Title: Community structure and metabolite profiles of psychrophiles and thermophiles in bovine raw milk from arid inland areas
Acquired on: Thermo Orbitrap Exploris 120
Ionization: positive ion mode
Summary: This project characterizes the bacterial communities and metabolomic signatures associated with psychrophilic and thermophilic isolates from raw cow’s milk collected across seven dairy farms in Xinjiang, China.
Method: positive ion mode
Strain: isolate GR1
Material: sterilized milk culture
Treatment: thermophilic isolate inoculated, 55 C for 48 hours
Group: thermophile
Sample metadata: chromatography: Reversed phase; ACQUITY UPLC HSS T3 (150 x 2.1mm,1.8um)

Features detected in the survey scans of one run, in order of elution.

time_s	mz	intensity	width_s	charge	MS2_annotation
442	628.466	4.1e5	6	-
443	374.304	7.6e5	4	1
443	352.322	1.0e6	3	1	C22H42NO2+
443	369.262	6.0e5	7	-
444	850.825	4.9e5	3	-
444	427.247	3.9e5	3	-
444	859.820	3.8e5	8	-
444	860.809	3.8e5	2	-
445	457.315	1.3e6	8	1
445	637.307	6.8e5	3	-
445	370.333	5.5e5	3	-
445	461.270	4.5e5	5	-
445	501.341	1.3e6	7	1
445	496.386	9.0e5	7	-
445	589.394	5.3e5	6	-
446	540.412	9.1e5	8	-	C27H58NO9+
446	452.359	8.5e5	8	1
446	545.367	7.2e5	7	1
446	584.439	6.6e5	7	-
446	691.369	6.0e5	7	-
446	692.552	7.2e5	5	1
446	548.302	6.7e5	3	1
446	864.215	5.9e5	3	-
446	782.570	4.4e5	4	-
446	576.334	4.0e5	3	1
446	531.276	9.3e5	3	1
446	553.258	7.5e5	3	1
447	783.553	3.8e5	3	-
447	457.369	6.3e5	3	1
